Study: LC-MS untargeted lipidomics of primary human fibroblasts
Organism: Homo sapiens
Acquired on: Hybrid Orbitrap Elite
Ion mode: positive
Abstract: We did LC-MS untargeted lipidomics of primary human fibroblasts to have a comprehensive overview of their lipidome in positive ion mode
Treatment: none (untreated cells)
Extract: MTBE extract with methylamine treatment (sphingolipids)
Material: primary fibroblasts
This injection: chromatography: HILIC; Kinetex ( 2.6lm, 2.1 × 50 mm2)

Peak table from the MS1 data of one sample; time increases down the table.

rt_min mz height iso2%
3.26 339.295 1.2e4 -
3.26 265.264 1.1e4 -
3.26 213.123 1.0e4 -
3.26 542.441 9.6e3 -
3.26 668.473 6.6e3 -
3.26 250.217 6.2e3 -
3.26 298.223 6.2e3 -
3.26 270.316 5.9e3 -
3.26 236.212 5.3e3 -
3.26 678.479 5.0e3 -
3.26 289.228 3.8e3 -
3.27 321.326 1.3e4 -
3.27 283.098 1.3e4 -
3.27 251.248 1.0e4 -
3.27 219.174 1.0e4 -
3.27 313.127 7.5e3 -
3.27 761.581 7.5e3 -
3.27 409.248 6.9e3 -
3.27 268.264 5.0e3 -
3.27 309.241 4.7e3 -
3.27 277.144 4.0e3 -
3.28 522.463 2.9e4 -
3.28 312.363 2.1e4 -
3.28 358.285 1.3e4 -
3.28 640.615 8.3e3 -
3.28 240.146 7.6e3 -
3.28 568.457 7.1e3 -
3.28 368.243 6.6e3 -
3.28 368.264 5.9e3 -
3.28 392.373 5.4e3 -
3.28 371.279 4.1e3 -
3.30 242.284 2.9e4 -
3.30 480.452 2.3e4 -
3.30 374.254 1.6e4 -
3.30 307.311 1.6e4 -
3.30 238.217 1.1e4 -
3.30 751.562 1.1e4 -
3.30 217.107 1.0e4 -
3.30 200.201 9.7e3 -
3.30 458.420 8.6e3 -
3.30 438.379 8.5e3 -
3.30 208.206 7.7e3 -
3.30 266.248 6.0e3 -
3.30 298.274 6.0e3 -
3.30 284.295 5.9e3 -
3.30 492.816 5.8e3 -
3.30 640.478 5.7e3 -
3.31 383.327 3.0e4 -
3.31 718.531 1.6e4 -
3.31 311.129 1.4e4 -
3.31 466.436 1.4e4 -
3.31 360.113 1.2e4 -
3.31 290.269 1.2e4 -
3.31 371.310 1.2e4 -
3.31 237.233 1.1e4 -
3.31 388.394 1.0e4 -
3.31 512.431 9.9e3 -
3.31 425.374 8.3e3 -
3.31 334.166 7.2e3 -
3.31 493.408 7.0e3 -
3.31 244.191 5.4e3 -
3.31 277.201 5.1e3 -
3.32 357.311 2.6e4 -
3.32 228.269 2.5e4 -
3.32 342.249 2.3e4 -
3.32 370.280 1.5e4 -
3.32 680.480 1.3e4 -
3.32 332.207 9.6e3 -
3.32 365.317 6.8e3 -
3.32 255.207 5.6e3 -
3.32 511.374 5.4e3 -
3.34 251.212 2.9e4 -
3.34 478.389 2.8e4 -
3.34 353.316 2.5e4 29
3.34 284.331 2.1e4 -
3.34 288.290 2.0e4 -
3.34 750.559 1.9e4 -
3.34 398.363 1.7e4 -
3.34 305.157 1.3e4 -
3.34 309.265 1.1e4 -
3.34 344.270 1.1e4 -
3.34 805.565 1.1e4 -
3.34 358.315 1.0e4 -
3.34 356.316 1.0e4 -
3.34 262.253 1.0e4 -
3.34 242.248 9.0e3 -
3.34 399.322 7.7e3 -
3.34 810.558 7.5e3 -
3.34 368.291 6.4e3 -
3.34 276.269 6.2e3 -
3.34 222.185 6.0e3 -
3.34 584.473 5.8e3 -
3.34 346.137 5.7e3 -
3.35 220.206 1.7e4 -
3.35 223.217 1.4e4 -
3.35 584.490 1.1e4 -
3.35 242.186 9.5e3 -
3.35 349.285 9.2e3 -
3.35 452.421 8.2e3 -
3.35 540.447 8.1e3 -
3.35 374.185 5.8e3 -
3.35 408.238 5.7e3 -
3.35 855.587 5.5e3 -
3.35 378.358 5.4e3 -
3.37 208.154 2.8e4 -
3.37 386.217 2.1e4 -
3.37 354.311 2.0e4 -
3.37 568.280 1.5e4 -
3.37 200.237 1.1e4 -
3.37 361.282 6.2e3 -
3.37 384.296 5.6e3 -
3.37 212.165 5.4e3 -
3.37 613.555 3.9e3 -
3.37 314.269 3.7e3 -
3.38 494.431 2.3e4 -
3.38 625.551 2.2e4 -
3.38 325.285 1.8e4 -
3.38 281.209 1.6e4 -
3.38 225.196 1.3e4 -
3.38 373.220 1.3e4 -
3.38 519.499 1.2e4 -
3.38 293.209 1.2e4 -
3.38 411.358 1.1e4 -
3.38 211.181 7.3e3 -
3.38 324.275 7.3e3 -
3.38 469.363 7.0e3 -
3.38 481.411 6.6e3 -
3.38 214.155 6.4e3 -
3.38 362.197 6.0e3 -
3.38 285.096 5.8e3 -
3.39 804.604 1.8e4 -
3.39 206.190 1.6e4 -
3.39 397.354 1.4e4 -
3.39 269.209 1.3e4 -
3.39 517.484 7.6e3 -
3.39 431.399 6.1e3 -
3.39 904.693 6.0e3 -
3.39 295.212 5.0e3 -
3.41 356.299 2.3e4 -
3.41 201.160 2.1e4 -
3.41 311.269 1.4e4 -
3.41 503.468 9.1e3 -
3.41 308.280 6.1e3 -
3.41 224.201 5.9e3 -
3.41 244.206 5.0e3 -
3.41 462.442 4.1e3 -
3.42 306.135 1.9e4 -
3.42 325.322 7.8e3 -
3.42 634.552 6.7e3 -
3.42 395.327 6.2e3 -
3.42 217.106 6.1e3 -
3.42 513.835 4.4e3 -
3.43 554.264 2.8e4 -
3.43 236.201 2.0e4 -
3.43 539.228 2.0e4 -
3.43 353.280 1.7e4 -
3.43 762.558 1.6e4 -
3.43 212.176 9.2e3 -
3.43 460.376 8.5e3 -
3.43 384.330 8.3e3 -
3.43 396.332 8.2e3 -
3.43 548.478 7.1e3 -
3.43 347.183 6.4e3 -
3.43 805.608 5.6e3 -
3.43 404.363 5.4e3 -
3.43 254.186 3.9e3 -
3.45 299.306 2.2e4 -
3.45 282.279 1.8e4 -
3.45 408.245 1.5e4 -
3.45 240.182 1.1e4 -
3.45 390.348 1.0e4 -
3.45 219.041 9.6e3 -
3.45 207.160 8.7e3 -
3.45 854.584 7.8e3 -
3.45 240.196 7.7e3 -
3.45 441.332 7.7e3 -
3.45 253.202 6.8e3 -
3.45 239.212 6.0e3 -
3.45 1146.331 5.5e3 -
3.45 297.114 5.4e3 -
3.45 328.011 5.2e3 -
3.45 402.094 5.2e3 -
3.46 392.364 1.3e4 -
3.46 281.234 1.3e4 -
3.46 446.360 1.3e4 -
3.46 452.359 1.1e4 -
3.46 534.463 1.0e4 -
3.46 309.254 8.9e3 -
3.46 898.610 8.7e3 -
3.46 948.720 6.8e3 -
3.46 751.620 6.7e3 -
3.47 369.311 3.0e4 -
3.47 327.201 2.9e4 -
3.47 400.290 2.2e4 -
3.47 453.343 2.2e4 29
3.47 381.347 2.1e4 -
3.47 466.400 2.1e4 -
3.47 369.347 1.5e4 -
3.47 268.238 1.4e4 -
3.47 422.374 1.3e4 -
